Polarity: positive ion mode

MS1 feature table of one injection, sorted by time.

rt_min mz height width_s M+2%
11.68 561.174 9.1e0 5 -
11.68 507.267 9.1e0 6 -
11.68 163.996 6.1e0 6 -
11.69 335.264 4.7e1 5 -
11.70 178.998 6.1e0 4 -
11.71 579.296 3.2e1 6 -
11.71 185.988 9.1e0 4 -
11.71 569.235 7.1e0 4 -
11.71 471.157 5.4e0 6 -
11.72 182.981 3.8e1 7 -
11.72 201.009 1.9e1 5 -
11.72 110.520 7.1e0 5 -
11.73 184.989 2.9e1 5 -
11.73 113.018 1.7e1 9 -
11.73 102.507 5.3e0 5 -
11.74 597.314 2.4e1 5 -
11.75 241.887 2.8e1 5 -
11.75 111.518 2.6e1 6 -
11.76 130.968 1.8e1 8 -
11.76 114.015 9.1e0 4 -
11.76 109.022 6.1e0 8 -
11.78 496.345 1.8e1 6 -
11.78 338.277 6.1e0 5 -
11.78 101.966 6.1e0 5 -
11.78 112.086 5.5e0 12 -
11.79 139.991 4.4e1 11 -
11.79 243.883 1.3e1 7 -
11.79 138.980 1.0e1 3 -
11.80 117.967 1.2e1 7 -
11.80 101.507 9.1e0 7 -
11.80 110.523 8.1e0 4 -
11.81 128.952 2.5e1 10 -
11.81 165.989 1.4e1 4 -
11.81 111.970 7.5e0 6 -
11.82 223.990 1.5e1 3 -
11.82 137.965 1.2e1 5 -
11.82 258.889 1.2e1 7 -
11.82 114.975 1.2e1 3 -
11.82 125.974 8.1e0 4 -
11.84 115.967 3.1e1 10 -
11.84 489.257 1.2e1 9 -
11.84 101.966 6.1e0 5 -
11.84 465.262 5.6e0 4 -
11.85 184.987 3.2e1 3 -
11.85 140.999 2.2e1 7 -
11.85 144.986 1.3e1 5 -
11.85 102.090 1.1e1 4 -
11.85 579.318 1.0e1 5 -
11.85 282.914 5.1e0 12 -
11.86 110.019 4.4e1 152 -
11.86 223.993 1.2e1 5 -
11.87 113.965 4.8e1 26 -
11.87 163.987 8.1e0 7 -
11.87 102.122 7.7e0 3 -
11.88 279.231 2.6e1 5 -
11.88 454.389 8.1e0 3 -
11.90 112.521 2.0e1 4 -
11.90 101.073 1.3e1 5 -
11.91 130.971 1.7e1 3 -
11.91 572.447 1.3e1 5 -
11.91 243.889 1.5e1 19 -
11.91 102.130 8.1e0 5 -
11.93 201.013 1.5e1 3 -
11.93 100.015 1.4e1 7 -
11.93 101.009 9.9e0 6 -
11.94 313.912 9.4e0 4 -
11.94 101.507 9.1e0 5 -
11.94 499.416 6.3e0 4 -
11.94 523.275 6.1e0 11 -
11.95 322.302 1.9e1 8 -
11.95 113.014 1.7e1 9 -
11.95 117.963 1.3e1 10 -
11.96 169.977 8.1e0 10 -
11.97 291.253 2.9e1 4 -
11.97 115.969 2.6e1 15 -
11.97 489.338 1.9e1 3 -
11.98 410.347 4.4e1 6 -
11.98 130.967 1.6e1 5 -
11.98 110.524 1.3e1 4 -
11.98 441.377 1.3e1 4 -
11.98 126.971 5.1e0 4 -
11.99 424.364 4.6e1 6 -
11.99 184.990 3.4e1 7 -
12.00 433.244 2.7e1 6 -
12.00 145.962 1.3e1 5 -
12.01 112.518 2.0e1 22 -
12.01 113.017 1.7e1 4 -
12.01 178.986 6.1e0 4 -
12.02 410.353 4.0e1 5 -
12.02 140.995 2.5e1 4 -
12.02 291.257 2.3e1 8 -
12.02 112.961 1.3e1 7 -
12.03 336.299 3.6e1 4 -
12.03 143.961 3.4e1 8 -
12.03 371.277 1.4e1 5 -
12.03 467.358 1.1e1 5 -
12.04 117.967 1.2e1 4 -
12.04 533.355 7.1e0 3 -
12.05 415.309 2.2e1 8 -
12.05 322.295 1.6e1 4 -
